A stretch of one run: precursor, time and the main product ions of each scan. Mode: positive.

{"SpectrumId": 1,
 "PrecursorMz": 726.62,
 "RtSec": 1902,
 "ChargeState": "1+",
 "peak_mz": [708.9537, 708.0196, 690.5888, 683.9785, 682.3077, 626.3085, 623.1700, 567.0086, 535.3508, 520.1998, 473.5467, 459.4075, 432.0579, 431.0723, 428.2312, 422.2206, 420.0485, 382.3849, 343.6809, 337.0321, 330.2220, 317.2354],
 "relInt": [0.12, 0.27, 0.14, 0.39, 0.14, 0.19, 0.22, 0.14, 0.22, 0.15, 0.20, 0.13, 0.88, 1.00, 0.11, 0.11, 0.15, 0.15, 0.17, 0.14, 0.11, 0.13]}

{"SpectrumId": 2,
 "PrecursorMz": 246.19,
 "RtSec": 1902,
 "peak_mz": [231.1556, 230.1154, 229.1401, 228.0119, 218.0988, 217.0994, 216.0273, 215.0096, 212.9973, 204.9727, 204.0887, 203.1808, 202.0861, 201.1837, 200.2252, 190.1675, 188.0700, 187.1164, 186.1354, 162.1148, 160.9423, 160.0183],
 "relInt": [0.25, 0.08, 0.22, 1.00, 0.29, 0.09, 0.24, 0.18, 0.08, 0.13, 0.30, 0.14, 0.24, 0.15, 0.10, 0.18, 0.22, 0.20, 0.10, 0.09, 0.13, 0.11]}

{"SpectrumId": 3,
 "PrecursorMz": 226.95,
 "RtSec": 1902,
 "peak_mz": [218.0302, 212.0138, 210.0328, 209.1398, 208.1264, 200.0782, 199.0433, 198.1608, 186.1165, 184.1143, 170.0257, 167.9693, 167.0238, 158.8771, 90.8719],
 "relInt": [0.05, 0.04, 0.09, 0.16, 0.16, 0.05, 0.10, 0.09, 0.06, 0.12, 0.08, 0.05, 0.07, 1.00, 0.06]}

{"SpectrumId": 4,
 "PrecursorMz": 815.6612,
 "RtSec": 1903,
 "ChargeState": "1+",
 "peak_mz": [799.5211, 797.4070, 774.7838, 773.4977, 757.5006, 755.5520, 746.8507, 687.4385, 669.2216, 622.0544, 581.4854, 565.7230, 563.1644, 552.6593, 539.1712, 499.3647, 466.2835, 449.2464, 426.3421, 423.2705, 419.2913, 410.4301],
 "relInt": [0.08, 0.11, 0.06, 0.08, 1.00, 0.06, 0.07, 0.06, 0.13, 0.07, 0.05, 0.07, 0.06, 0.06, 0.08, 0.06, 0.05, 0.08, 0.06, 0.07, 0.11, 0.06]}

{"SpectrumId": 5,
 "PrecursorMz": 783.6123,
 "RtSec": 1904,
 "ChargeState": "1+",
 "peak_mz": [766.4933, 726.2134, 716.2839, 670.5930, 668.3967, 666.7421, 663.6431, 656.0624, 644.3823, 624.1963, 599.3316, 573.3318, 550.7758, 518.3202, 487.1407, 471.1426, 445.0037, 411.1753, 405.0341, 398.0355, 390.8660, 388.0607],
 "relInt": [1.00, 0.15, 0.36, 0.09, 0.19, 0.17, 0.10, 0.11, 0.10, 0.09, 0.11, 0.13, 0.09, 0.12, 0.17, 0.09, 0.09, 0.13, 0.10, 0.10, 0.11, 0.09]}

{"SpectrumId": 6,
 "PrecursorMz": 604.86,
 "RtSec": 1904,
 "peak_mz": [587.1921, 586.2104, 568.2119, 561.1747, 560.4902, 559.5593, 557.7291, 546.3583, 543.3857, 538.0131, 535.8515, 526.5715, 489.0197, 468.2023, 461.1737, 459.2047, 445.1542, 434.2749, 414.1314, 387.0344, 361.1300, 278.0776],
 "relInt": [1.00, 0.49, 0.48, 0.27, 0.24, 0.24, 0.24, 0.18, 0.21, 0.26, 0.24, 0.26, 0.23, 0.29, 0.21, 0.19, 0.19, 0.24, 0.27, 0.23, 0.24, 0.25]}

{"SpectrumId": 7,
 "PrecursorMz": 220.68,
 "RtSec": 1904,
 "peak_mz": [204.0909, 203.0666, 202.1035, 193.0262, 192.0546, 190.9622, 190.0387, 188.0464, 180.0813, 179.2007, 178.0123, 177.1083, 176.0325, 175.1216, 174.2108, 165.1153, 163.1547, 162.0536, 161.1905, 150.1510, 149.1021, 148.0638],
 "relInt": [0.53, 1.00, 0.59, 0.15, 0.20, 0.10, 0.14, 0.08, 0.09, 0.16, 0.31, 0.18, 0.18, 0.16, 0.08, 0.08, 0.25, 0.22, 0.11, 0.11, 0.08, 0.11]}

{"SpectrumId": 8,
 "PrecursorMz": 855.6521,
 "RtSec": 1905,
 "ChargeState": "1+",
 "peak_mz": [811.4141, 809.1311, 770.3661, 721.2200, 718.8440, 711.4302, 664.1694, 651.4391, 650.5917, 623.3365, 621.3221, 605.5312, 526.7503, 499.1943, 491.5327, 465.4290, 453.0693, 446.8423, 433.4068, 431.3509, 395.4263, 277.0687],
 "relInt": [1.00, 0.22, 0.18, 0.25, 0.20, 0.29, 0.20, 0.41, 0.16, 0.29, 0.30, 0.17, 0.23, 0.14, 0.17, 0.20, 0.19, 0.26, 0.35, 0.18, 0.27, 0.27]}

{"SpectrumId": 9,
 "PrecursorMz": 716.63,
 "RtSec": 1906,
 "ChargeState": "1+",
 "peak_mz": [699.2823, 698.1039, 688.2407, 673.0952, 672.3877, 671.1613, 670.1899, 658.7432, 657.5334, 655.3995, 654.5671, 648.0306, 624.1472, 589.1439, 577.9839, 570.4692, 451.1992, 408.1400, 397.1610, 356.1451, 340.9813, 257.1997],
 "relInt": [0.85, 1.00, 0.35, 0.33, 0.90, 0.20, 0.39, 0.21, 0.30, 0.25, 0.21, 0.41, 0.18, 0.22, 0.17, 0.16, 0.18, 0.20, 0.17, 0.27, 0.46, 0.27]}

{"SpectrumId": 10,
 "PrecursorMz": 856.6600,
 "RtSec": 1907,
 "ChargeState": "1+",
 "peak_mz": [838.2615, 824.9366, 820.7795, 810.3018, 787.7548, 711.3921, 710.3199, 697.7585, 600.7000, 582.3282, 579.2347, 522.5008, 502.4910, 489.1974, 477.2805, 463.6507, 448.1404, 421.2863, 406.0292, 376.2292, 332.8988, 256.0679],
 "relInt": [0.80, 0.48, 0.43, 0.63, 0.51, 0.49, 0.82, 0.38, 0.39, 0.63, 0.53, 0.33, 0.93, 0.44, 0.34, 0.44, 0.59, 0.33, 0.39, 0.48, 1.00, 0.44]}

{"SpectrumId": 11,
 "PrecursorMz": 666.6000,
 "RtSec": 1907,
 "peak_mz": [649.5599, 648.4291, 635.0214, 631.1614, 623.2550, 620.3008, 608.3757, 606.2950, 605.2698, 599.4000, 596.4521, 541.4708, 531.4092, 530.2201, 528.0487, 515.1431, 461.1356, 417.2773, 406.4156, 361.2445, 355.0134, 274.1534],
 "relInt": [0.15, 1.00, 0.16, 0.15, 0.36, 0.38, 0.12, 0.18, 0.21, 0.13, 0.16, 0.18, 0.13, 0.16, 0.13, 0.16, 0.12, 0.14, 0.21, 0.16, 0.22, 0.18]}

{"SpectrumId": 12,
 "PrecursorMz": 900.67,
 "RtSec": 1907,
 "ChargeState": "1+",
 "peak_mz": [883.2204, 882.5625, 872.9814, 854.0676, 840.4435, 819.8613, 808.5687, 784.5107, 783.7843, 703.0101, 643.8693, 642.1811, 631.2608, 576.3383, 533.3771, 530.3881, 500.7342, 480.1125, 418.2282, 398.3825, 391.2891, 299.1652],
 "relInt": [0.36, 0.55, 0.31, 0.42, 0.32, 0.36, 0.75, 0.45, 0.35, 0.33, 0.31, 0.35, 0.26, 0.32, 0.49, 1.00, 0.43, 0.40, 0.66, 0.45, 0.33, 0.26]}

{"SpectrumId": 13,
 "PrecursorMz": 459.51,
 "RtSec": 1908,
 "peak_mz": [442.2061, 441.1726, 432.1918, 431.3884, 427.3506, 416.1970, 415.1516, 414.1228, 413.1297, 402.1542, 399.3950, 391.0829, 389.1449, 388.3462, 385.2703, 371.2462, 344.3733, 343.1034, 317.2785, 316.1960, 315.1647, 312.3369],
 "relInt": [1.00, 0.78, 0.28, 0.17, 0.19, 0.38, 0.38, 0.13, 0.44, 0.22, 0.15, 0.14, 0.12, 0.12, 0.16, 0.16, 0.12, 0.11, 0.20, 0.13, 0.11, 0.12]}

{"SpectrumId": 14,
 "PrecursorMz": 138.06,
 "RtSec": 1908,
 "peak_mz": [120.9516, 120.0479, 111.0106, 109.9975, 108.8735, 96.8975, 96.0509, 94.9577, 79.8731, 68.9633, 57.9452, 56.0586],
 "relInt": [0.32, 0.09, 0.32, 0.31, 0.18, 1.00, 0.86, 0.27, 0.05, 0.04, 0.05, 0.36]}

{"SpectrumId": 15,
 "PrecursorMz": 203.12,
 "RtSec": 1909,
 "peak_mz": [201.1309, 188.2016, 186.1180, 185.0681, 179.9998, 176.0367, 175.1439, 174.0497, 172.1245, 161.9957, 161.0890, 160.0708, 159.0246, 149.1183, 147.0346, 146.0075, 145.1885, 136.1486, 134.0677, 132.1421, 121.0979, 109.9601],
 "relInt": [0.06, 0.88, 0.72, 0.15, 0.09, 0.34, 1.00, 0.22, 0.10, 0.48, 0.31, 0.09, 0.24, 0.10, 0.15, 0.13, 0.09, 0.07, 0.06, 0.08, 0.11, 0.09]}

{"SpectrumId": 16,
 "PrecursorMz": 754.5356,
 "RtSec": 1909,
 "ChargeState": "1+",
 "peak_mz": [736.4203, 695.3968, 694.7553, 694.2396, 660.3006, 620.4030, 594.5367, 571.5070, 551.2802, 460.4072, 376.2387],
 "relInt": [0.17, 1.00, 0.10, 0.07, 0.04, 0.04, 0.04, 0.21, 0.04, 0.05, 0.05]}

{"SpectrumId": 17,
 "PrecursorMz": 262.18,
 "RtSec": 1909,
 "peak_mz": [247.0099, 245.0744, 244.1119, 235.1432, 234.2444, 232.1847, 221.0396, 220.1227, 219.0296, 218.2684, 217.0408, 216.2212, 206.1990, 204.1767, 203.0942, 202.0405, 192.1378, 190.2084, 177.1093, 176.2009, 162.9341, 150.1172],
 "relInt": [0.09, 0.19, 1.00, 0.06, 0.15, 0.04, 0.05, 0.11, 0.13, 0.10, 0.06, 0.07, 0.05, 0.05, 0.11, 0.10, 0.06, 0.06, 0.06, 0.07, 0.05, 0.04]}

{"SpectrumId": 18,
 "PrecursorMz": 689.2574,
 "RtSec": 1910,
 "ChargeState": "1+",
 "peak_mz": [671.2356, 654.3685, 653.3150, 645.3929, 644.6600, 643.1421, 630.8890, 629.4583, 624.4000, 582.5904, 577.6089, 552.7968, 547.4166, 544.4977, 481.2852, 480.3896, 440.0439, 439.1383, 411.1173, 395.3758, 381.9470, 276.2888],
 "relInt": [0.45, 0.32, 0.49, 0.32, 1.00, 0.56, 0.37, 0.23, 0.22, 0.22, 0.59, 0.23, 0.22, 0.30, 0.31, 0.23, 0.32, 0.23, 0.45, 0.23, 0.24, 0.24]}

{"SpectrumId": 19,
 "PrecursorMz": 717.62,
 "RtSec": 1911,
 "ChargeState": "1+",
 "peak_mz": [699.3363, 689.3437, 687.7198, 678.9869, 673.3794, 672.6282, 671.9816, 671.1182, 659.4980, 656.4206, 654.1799, 649.4298, 613.7528, 563.1797, 528.9806, 523.4602, 510.2645, 476.1043, 422.1583, 390.1455, 368.9819, 247.0211],
 "relInt": [0.91, 0.36, 0.42, 0.76, 1.00, 0.45, 0.57, 0.33, 0.47, 0.52, 0.36, 0.69, 0.36, 0.38, 0.49, 0.78, 0.36, 0.48, 0.32, 0.39, 0.34, 0.46]}

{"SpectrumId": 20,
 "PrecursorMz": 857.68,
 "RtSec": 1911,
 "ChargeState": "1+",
 "peak_mz": [821.3376, 815.4330, 811.1161, 775.3453, 757.5878, 756.9030, 723.3467, 691.1614, 687.4315, 677.0665, 672.6113, 644.3582, 612.0436, 596.3151, 575.6732, 544.5734, 509.0102, 503.4515, 497.2299, 490.0831, 428.9907, 380.0271],
 "relInt": [0.37, 1.00, 0.49, 0.29, 0.25, 0.26, 0.26, 0.20, 0.32, 0.22, 0.19, 0.48, 0.21, 0.27, 0.52, 0.33, 0.46, 0.27, 0.22, 0.68, 0.20, 0.27]}

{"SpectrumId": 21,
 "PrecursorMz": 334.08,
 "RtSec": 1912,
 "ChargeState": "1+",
 "peak_mz": [334.0770, 317.0298, 316.1294, 315.1470, 306.2243, 305.0533, 302.1104, 293.1649, 292.0688, 290.1464, 289.2759, 288.1839, 287.1499, 278.1674, 276.0474, 274.1905, 273.1419, 272.2131, 271.2004, 263.0739, 246.0261, 228.2049],
 "relInt": [1.00, 0.02, 0.07, 0.04, 0.03, 0.01, 0.01, 0.01, 0.01, 0.02, 0.02, 0.03, 0.01, 0.01, 0.01, 0.01, 0.01, 0.01, 0.01, 0.01, 0.01, 0.01]}

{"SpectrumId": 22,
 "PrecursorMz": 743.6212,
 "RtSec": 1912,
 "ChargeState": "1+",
 "peak_mz": [725.3890, 713.1774, 700.0359, 685.2346, 683.6346, 683.0236, 675.4059, 672.1817, 627.4693, 624.6449, 573.1592, 569.2751, 564.5363, 526.3203, 484.0350, 469.3001, 460.1722, 455.2486, 410.9985, 410.4052, 369.3811, 332.3502],
 "relInt": [1.00, 0.22, 0.47, 0.10, 0.27, 0.21, 0.38, 0.12, 0.08, 0.14, 0.15, 0.09, 0.07, 0.07, 0.07, 0.10, 0.08, 0.08, 0.12, 0.11, 0.10, 0.09]}

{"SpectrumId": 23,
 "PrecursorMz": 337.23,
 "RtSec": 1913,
 "peak_mz": [322.0210, 320.0938, 319.1063, 318.3047, 310.0488, 309.2107, 302.2227, 301.3085, 296.1653, 294.1990, 293.2516, 292.0892, 291.1467, 279.0988, 278.0642, 277.1886, 275.1151, 267.3279, 265.2494, 252.0878, 250.9968, 239.0808],
 "relInt": [0.07, 0.38, 1.00, 0.21, 0.15, 0.23, 0.08, 0.10, 0.10, 0.10, 0.19, 0.09, 0.22, 0.08, 0.13, 0.13, 0.09, 0.08, 0.13, 0.07, 0.09, 0.06]}

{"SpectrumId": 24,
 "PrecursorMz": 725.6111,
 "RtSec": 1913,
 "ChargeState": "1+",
 "peak_mz": [708.2617, 707.1583, 683.1825, 678.9211, 665.2933, 657.4095, 599.6271, 585.5630, 548.5517, 531.4744, 512.9574, 492.5561, 491.3430, 473.1246, 471.4055, 447.0038, 435.4231, 431.1010, 430.4752, 247.0347, 219.0782, 217.1450],
 "relInt": [0.09, 0.14, 0.12, 0.08, 0.11, 0.09, 0.07, 0.06, 0.08, 0.07, 0.10, 0.07, 0.07, 0.13, 0.13, 0.08, 0.07, 1.00, 0.08, 0.07, 0.05, 0.10]}

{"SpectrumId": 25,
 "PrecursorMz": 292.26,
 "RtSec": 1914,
 "peak_mz": [275.0938, 274.0997, 264.2035, 248.2261, 246.0659, 233.9716, 233.1218, 219.1194],
 "relInt": [0.11, 0.26, 0.08, 0.06, 0.05, 0.04, 0.06, 1.00]}

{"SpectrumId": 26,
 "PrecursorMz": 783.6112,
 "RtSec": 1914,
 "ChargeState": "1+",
 "peak_mz": [765.5096, 747.2629, 737.6684, 730.3032, 728.3342, 725.8922, 725.0042, 721.8243, 715.0369, 703.2779, 675.3446, 671.0679, 668.6354, 647.2590, 590.2527, 578.7085, 573.4689, 446.1911, 415.4280, 403.3133, 394.9800, 378.1673],
 "relInt": [1.00, 0.25, 0.26, 0.37, 0.24, 0.24, 0.25, 0.40, 0.45, 0.93, 0.24, 0.23, 0.35, 0.29, 0.33, 0.40, 0.24, 0.40, 0.30, 0.28, 0.38, 0.24]}

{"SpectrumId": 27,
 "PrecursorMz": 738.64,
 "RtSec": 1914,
 "peak_mz": [721.4572, 720.0314, 710.2850, 696.1816, 694.0474, 693.2689, 675.2244, 671.0056, 657.0461, 644.8968, 636.8116, 619.9222, 603.0687, 502.5170, 426.3112, 390.4718, 388.4795, 385.1129, 378.0713, 375.9857, 374.9908, 352.0005],
 "relInt": [0.51, 1.00, 0.42, 0.64, 0.35, 0.41, 0.22, 0.24, 0.34, 0.25, 0.32, 0.54, 0.48, 0.53, 0.22, 0.41, 0.36, 0.21, 0.20, 0.31, 0.26, 0.37]}

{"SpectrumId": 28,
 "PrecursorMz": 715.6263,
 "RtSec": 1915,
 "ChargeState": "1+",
 "peak_mz": [706.2819, 697.1891, 688.0616, 672.3177, 671.3339, 669.4391, 668.7834, 658.4440, 657.6194, 652.0745, 647.1918, 596.5219, 507.9924, 507.2391, 458.3879, 437.1039, 388.2864, 353.2205, 345.3542, 333.0834, 285.3363, 278.2564],
 "relInt": [0.47, 0.48, 0.40, 0.84, 0.45, 1.00, 0.48, 0.55, 0.91, 0.39, 0.37, 0.32, 0.33, 0.31, 0.30, 0.43, 0.37, 0.34, 0.60, 0.50, 0.49, 0.32]}

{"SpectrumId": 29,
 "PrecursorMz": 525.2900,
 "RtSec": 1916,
 "peak_mz": [508.1573, 507.2143, 506.2251, 495.2328, 489.1697, 484.4540, 483.2310, 481.2614, 479.2960, 467.2321, 463.2823, 457.0772, 451.0325, 429.0477, 407.2421, 398.2212, 365.3668, 361.4473, 298.9213, 278.1528, 257.3000, 238.9278],
 "relInt": [0.56, 1.00, 0.15, 0.17, 0.29, 0.14, 0.23, 0.48, 0.19, 0.29, 0.38, 0.29, 0.21, 0.11, 0.15, 0.23, 0.36, 0.12, 0.19, 0.11, 0.13, 0.19]}

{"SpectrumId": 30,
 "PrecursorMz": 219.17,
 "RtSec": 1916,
 "peak_mz": [203.1052, 202.0306, 201.1054, 192.1049, 191.0939, 189.2008, 178.1776, 176.9827, 175.1736, 162.0891, 161.0159, 160.0599, 136.8810],
 "relInt": [1.00, 0.13, 0.18, 0.05, 0.12, 0.08, 0.14, 0.12, 0.07, 0.07, 0.07, 0.04, 0.04]}

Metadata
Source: Ircinia campana
Instrument: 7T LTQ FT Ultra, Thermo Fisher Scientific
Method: reverse phase LC, positive ESI, FT-ICR
Material: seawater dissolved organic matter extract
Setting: near-shore hard bottom reef
Treatment: inhalant reef water
Study: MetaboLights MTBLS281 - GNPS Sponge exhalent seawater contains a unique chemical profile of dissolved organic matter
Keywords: Coral reef sea water
